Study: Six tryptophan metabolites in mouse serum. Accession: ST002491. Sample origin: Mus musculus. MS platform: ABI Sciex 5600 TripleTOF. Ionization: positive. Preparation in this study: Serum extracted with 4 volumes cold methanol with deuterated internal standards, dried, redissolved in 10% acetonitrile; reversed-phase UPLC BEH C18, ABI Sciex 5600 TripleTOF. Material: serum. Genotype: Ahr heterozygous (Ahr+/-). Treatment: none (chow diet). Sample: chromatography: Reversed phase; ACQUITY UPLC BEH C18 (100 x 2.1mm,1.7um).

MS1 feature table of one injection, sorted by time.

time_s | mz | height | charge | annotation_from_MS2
55 | 110.0086 | 1.2e4 | - |
60 | 226.9515 | 3.1e4 | - |
60 | 158.9637 | 8.3e3 | - |
65 | 203.0524 | 2.4e5 | - |
65 | 383.1164 | 1.3e5 | 1 |
65 | 205.0565 | 5.9e3 | - |
65 | 261.0115 | 3.2e3 | - |
67 | 427.0952 | 1.0e4 | - |
67 | 140.0675 | 7.3e3 | - |
67 | 325.1137 | 5.9e3 | 1 |
67 | 97.0277 | 4.8e3 | - |
73 | 689.2104 | 1.1e4 | - |
78 | 160.1330 | 3.4e4 | - |
83 | 217.0686 | 1.9e4 | - |
83 | 169.0354 | 6.7e3 | - |
83 | 267.0589 | 3.8e3 | - |
86 | 79.0208 | 2.8e4 | - |
86 | 118.0860 | 2.6e4 | - |
86 | 484.1179 | 2.4e4 | 1 |
86 | 388.1105 | 1.1e4 | - |
86 | 278.5736 | 7.5e3 | - |
86 | 556.1393 | 7.4e3 | - |
86 | 130.0856 | 3.6e3 | - |
88 | 344.1347 | 1.1e4 | - |
88 | 130.0492 | 5.0e3 | - |
88 | 215.0168 | 3.1e3 | - |
91 | 333.0871 | 1.6e5 | 1 |
91 | 355.0687 | 1.5e4 | - |
91 | 248.1490 | 1.3e4 | - |
91 | 371.6058 | 2.6e3 | 2 |
93 | 203.0530 | 8.4e3 | - |
93 | 174.1234 | 4.7e3 | - |
96 | 137.0458 | 1.9e4 | - |
96 | 455.0901 | 9.1e3 | 1 |
99 | 322.1080 | 2.2e4 | 1 |
99 | 291.0719 | 1.1e4 | - |
106 | 386.1132 | 1.2e4 | 1 |
106 | 153.0659 | 2.7e3 | - |
109 | 132.1016 | 2.7e4 | 1 |
109 | 86.0962 | 1.3e4 | 1 |
122 | 160.0756 | 2.1e4 | 1 |
122 | 177.1020 | 2.7e3 | - |
124 | 132.1018 | 3.6e4 | 1 | C6H14NO2+
124 | 86.0962 | 1.3e4 | 1 |
135 | 218.1388 | 2.1e4 | 1 |
135 | 326.5892 | 2.8e3 | 2 |
163 | 294.1551 | 1.5e4 | 1 |
163 | 641.1540 | 7.3e3 | 1 |
163 | 276.1446 | 6.9e3 | 1 |
163 | 307.0839 | 4.4e3 | 2 |
166 | 655.1691 | 9.0e3 | 1 |
166 | 262.1652 | 3.9e3 | - |
166 | 328.0893 | 3.2e3 | 2 |
168 | 173.0782 | 8.7e3 | - |
181 | 166.0859 | 7.7e4 | - |
181 | 120.0802 | 7.2e4 | - |
181 | 325.0535 | 9.2e3 | - |
181 | 240.1019 | 2.6e3 | - |
189 | 328.1396 | 1.1e4 | 1 |
189 | 310.1289 | 4.7e3 | - |
192 | 373.1180 | 3.2e3 | - |
202 | 297.1444 | 2.5e3 | 1 |
205 | 225.0738 | 4.5e3 | - |
207 | 130.0859 | 2.7e3 | - |
212 | 217.1047 | 2.4e4 | - |
218 | 187.0941 | 3.7e3 | - |
220 | 232.1549 | 7.0e4 | 1 |
220 | 221.0919 | 2.5e3 | - |
225 | 146.0599 | 3.2e3 | - |
228 | 188.0705 | 7.7e4 | 1 |
228 | 205.0975 | 5.1e4 | - |
228 | 227.0799 | 4.1e3 | - |
249 | 261.1322 | 1.7e4 | - |
249 | 275.1107 | 3.2e3 | 1 |
249 | 284.2072 | 2.6e3 | - |
249 | 239.0891 | 2.6e3 | - |
257 | 195.0815 | 9.6e3 | - |
259 | 231.1208 | 7.1e3 | - |
262 | 227.0895 | 3.0e4 | - |
267 | 195.0630 | 7.4e3 | - |
269 | 213.0734 | 3.3e3 | - |
282 | 305.1575 | 1.2e4 | 1 |
293 | 246.1708 | 7.4e3 | - |
295 | 275.1471 | 9.7e3 | - |
303 | 246.1702 | 6.0e3 | - |
303 | 334.1401 | 3.0e3 | - |
303 | 144.1015 | 2.7e3 | - |
306 | 257.1004 | 4.6e3 | - |
306 | 217.1073 | 4.0e3 | - |
306 | 239.0898 | 2.7e3 | - |
308 | 349.1841 | 8.4e3 | - |
313 | 245.1361 | 2.9e3 | - |
316 | 209.0788 | 1.5e4 | - |
316 | 169.0854 | 2.7e3 | - |
319 | 239.0895 | 2.5e3 | - |
324 | 227.0891 | 9.0e3 | - |
324 | 187.0963 | 4.5e3 | - |
326 | 319.1733 | 1.1e4 | - |
334 | 194.0818 | 7.1e3 | - |
339 | 209.0782 | 2.9e4 | - |
339 | 123.0800 | 5.6e3 | 1 |
339 | 169.0859 | 3.1e3 | - |
339 | 151.0753 | 2.5e3 | - |
342 | 271.1156 | 7.7e3 | - |
345 | 289.1623 | 4.3e3 | 1 |
350 | 285.1311 | 3.0e4 | 1 |
350 | 227.1277 | 9.7e3 | 1 |
350 | 712.8311 | 9.7e3 | 2 |
350 | 245.1385 | 4.5e3 | 1 |
352 | 363.1993 | 6.5e3 | 1 |
355 | 547.5814 | 3.3e4 | - |
355 | 565.2199 | 8.3e3 | - |
355 | 565.8880 | 5.8e3 | - |
355 | 843.3522 | 5.1e3 | - |
355 | 560.2307 | 4.0e3 | - |
355 | 271.1155 | 2.8e3 | - |
358 | 821.3698 | 2.0e5 | 2 |
358 | 820.8676 | 1.1e5 | - |
365 | 271.1154 | 4.1e3 | - |
365 | 253.1049 | 3.9e3 | - |
373 | 333.1888 | 4.6e3 | 1 |
376 | 407.2257 | 6.5e3 | - |
376 | 253.1051 | 3.0e3 | - |
386 | 241.1049 | 2.2e4 | 1 |
386 | 201.1122 | 1.2e4 | 1 |
391 | 260.1853 | 6.6e3 | - |
394 | 449.1064 | 2.5e3 | - |
396 | 241.1047 | 1.0e4 | - |
396 | 201.1120 | 5.4e3 | - |
396 | 451.2504 | 4.8e3 | - |
399 | 377.2142 | 5.3e3 | 1 |
404 | 285.1310 | 1.0e4 | 1 |
409 | 241.1051 | 2.4e4 | 1 |
414 | 285.1313 | 7.6e3 | - |
417 | 495.2777 | 4.6e3 | - |
420 | 299.1467 | 4.9e3 | 1 |
420 | 421.2404 | 4.6e3 | 1 |
420 | 223.0937 | 3.4e3 | - |
427 | 109.1008 | 3.0e3 | - |
430 | 267.1200 | 4.7e3 | - |
433 | 441.1149 | 6.4e3 | 1 |
433 | 539.3026 | 2.9e3 | - |
438 | 465.2666 | 4.2e3 | 1 |
443 | 530.2781 | 9.8e3 | 1 |
448 | 211.0937 | 6.1e4 | - |
448 | 171.1011 | 5.2e4 | - |
448 | 125.0955 | 3.1e4 | - |
448 | 321.1315 | 5.3e3 | - |
451 | 283.0501 | 4.1e3 | - |
453 | 267.1203 | 6.8e3 | - |
456 | 313.1624 | 3.3e4 | 1 |
456 | 273.1698 | 5.4e3 | - |
456 | 311.1462 | 4.8e3 | - |
456 | 195.0990 | 3.6e3 | - |
456 | 509.2926 | 3.5e3 | 1 |
459 | 514.2827 | 7.3e3 | 1 |
461 | 255.1202 | 6.1e4 | 1 |
461 | 215.1275 | 2.2e4 | - |
461 | 233.1382 | 8.5e3 | - |
461 | 185.1144 | 6.3e3 | - |
461 | 509.2317 | 4.0e3 | - |
461 | 518.1803 | 3.8e3 | - |
464 | 435.2557 | 3.1e3 | 1 |
469 | 313.1628 | 5.3e4 | - |
469 | 273.1701 | 2.3e4 | 1 |
469 | 314.1665 | 2.2e4 | - |
469 | 291.1808 | 3.9e3 | - |
469 | 344.0914 | 2.7e3 | - |
471 | 496.2720 | 7.6e3 | 1 |
471 | 554.2744 | 5.8e3 | 1 |
471 | 478.2620 | 4.7e3 | - |
471 | 460.2514 | 2.7e3 | 1 |
474 | 532.2928 | 1.4e4 | 1 |
474 | 977.4915 | 1.2e4 | 1 |
474 | 977.2407 | 1.0e4 | 2 |
474 | 977.9921 | 5.0e3 | - |
474 | 982.9882 | 4.3e3 | - |
482 | 466.2614 | 1.9e4 | 1 |
482 | 299.1463 | 1.7e4 | 1 |
482 | 54.0085 | 7.3e3 | - |
482 | 259.1539 | 4.6e3 | - |
484 | 484.2719 | 1.2e4 | 1 |
484 | 502.2826 | 9.1e3 | 1 |
484 | 524.2639 | 8.7e3 | 1 |
487 | 516.2976 | 1.1e4 | 1 |
487 | 480.2771 | 6.7e3 | 1 |
487 | 538.2791 | 5.4e3 | 1 |
487 | 462.2671 | 4.6e3 | - |
487 | 498.2868 | 3.1e3 | 1 |
497 | 536.2636 | 3.7e3 | 1 |
500 | 237.1097 | 3.5e3 | - |
503 | 327.1777 | 3.3e3 | - |
508 | 514.2829 | 2.9e4 | - |
508 | 496.2722 | 2.7e4 | 1 |
508 | 554.2748 | 1.0e4 | 1 |
508 | 281.1360 | 4.1e3 | 1 |
521 | 185.1168 | 4.3e3 | - |
521 | 327.1772 | 3.6e3 | - |
521 | 292.2122 | 2.8e3 | - |
521 | 291.1179 | 2.8e3 | - |
